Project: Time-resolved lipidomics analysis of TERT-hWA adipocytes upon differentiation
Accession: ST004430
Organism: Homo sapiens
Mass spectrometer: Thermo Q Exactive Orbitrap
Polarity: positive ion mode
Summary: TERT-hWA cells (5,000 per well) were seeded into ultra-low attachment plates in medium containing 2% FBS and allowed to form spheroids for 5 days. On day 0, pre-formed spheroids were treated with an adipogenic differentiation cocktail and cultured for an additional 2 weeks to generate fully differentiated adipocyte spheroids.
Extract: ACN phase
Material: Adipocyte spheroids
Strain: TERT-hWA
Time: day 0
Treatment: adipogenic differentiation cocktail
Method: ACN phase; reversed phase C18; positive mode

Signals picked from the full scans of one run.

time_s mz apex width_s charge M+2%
778 788.617 7.1e6 35 1 14
778 810.599 5.7e5 38 1 -
787 548.505 1.6e7 16 1 8
787 569.434 6.1e6 19 1 8
787 576.536 4.8e6 16 1 9
787 553.460 2.1e6 16 1 8
787 762.601 9.6e5 40 1 11
787 475.415 5.5e5 16 1 -
787 531.478 2.4e5 16 1 -
787 562.520 2.4e5 16 1 -
787 759.638 1.8e5 35 1 -
787 785.654 1.7e5 43 - -
795 758.222 7.1e6 13 1 58
811 565.568 6.8e6 19 1 8
811 587.549 3.8e6 19 1 8
811 610.625 2.2e6 19 1 10
811 666.688 4.0e5 19 1 -
811 603.523 3.0e5 19 1 -
811 643.528 2.3e5 16 1 -
811 638.573 1.8e5 19 1 -
816 818.190 2.0e5 19 1 68
819 730.575 2.1e5 21 1 -
829 698.256 7.2e6 16 1 51
832 726.287 2.0e5 16 1 49
848 813.686 8.8e5 56 1 -
864 832.242 2.2e6 16 1 64
866 647.460 4.0e6 16 1 11
882 787.670 6.6e5 45 1 15
898 772.275 3.0e6 16 1 59
904 593.599 1.1e6 21 1 9
904 615.581 6.8e5 24 1 9
904 638.657 3.5e5 24 1 -
922 906.260 5.2e5 13 1 70
928 430.244 1.8e5 953 - -
962 846.294 5.3e5 16 1 67
965 815.701 7.5e5 53 1 16
979 980.280 1.7e5 13 1 89
1016 672.627 1.7e5 16 1 -
1114 351.100 2.7e5 913 - -
1114 770.852 2.1e5 849 - -
1162 702.864 3.1e5 878 - -
1181 498.902 9.4e5 950 - -
1189 430.914 1.4e6 958 - -
1191 490.870 1.8e5 928 - -
1197 634.877 4.1e5 910 - -
1205 566.889 6.3e5 913 - -
1234 900.803 1.7e5 19 1 31
1237 905.757 1.8e5 19 1 -
1245 874.787 2.5e5 19 1 20
1245 879.742 2.5e5 19 1 -
1253 317.115 2.0e5 912 - -
1260 760.823 2.0e5 894 - -
1290 907.773 2.8e5 21 1 -
1290 902.818 2.5e5 24 1 23
1300 624.848 3.5e5 899 - -
1300 876.802 2.3e5 21 1 -
1300 881.757 2.1e5 19 1 -
1362 556.861 4.3e5 920 - -
1465 692.836 2.6e5 905 - -
1563 354.285 3.9e5 880 - -
1563 314.269 2.0e5 1114 - -
1618 251.047 4.4e5 837 - -
1618 267.196 3.2e5 973 - -
1618 291.253 2.4e5 920 - -
1624 550.511 3.1e5 412 - -
1624 420.319 1.8e5 513 - -
1626 399.230 3.1e5 758 - -
1626 265.217 2.0e5 784 - -
1629 378.249 3.7e5 723 - -
1629 363.172 2.0e5 768 1 -
1632 267.172 3.9e5 1195 - -
1634 548.505 3.7e6 526 1 -
1634 313.144 3.2e6 880 - -
1634 329.005 2.7e6 885 - -
1634 392.288 2.4e6 779 - -
1634 361.222 4.0e5 702 - -
1634 545.340 3.7e5 611 - -
1634 475.415 1.7e5 431 - -
1637 280.163 1.3e6 763 - -
1637 419.316 6.1e5 592 - -
1642 380.337 2.6e5 1318 - -
1642 356.279 1.7e5 587 - -
1645 283.263 4.9e5 1361 - -
1645 262.913 2.0e5 360 - -
1645 562.366 1.7e5 835 - -
1648 391.285 8.8e6 779 - -
1648 492.405 5.1e5 670 - -
1648 330.900 1.8e5 378 - -
1650 371.316 8.1e5 784 1 -
1650 369.125 7.0e5 766 - -
1650 294.155 2.1e5 843 - -
1650 315.253 1.6e5 741 - -
1653 318.191 2.1e5 843 - -
1653 363.253 2.0e5 664 - -
1656 330.009 3.0e5 763 - -
1656 331.203 2.4e5 641 - -
1658 297.242 3.4e5 1029 - -
1661 327.078 1.2e6 779 - -
1666 251.186 6.5e5 1246 - -
1666 478.390 3.2e5 720 - -
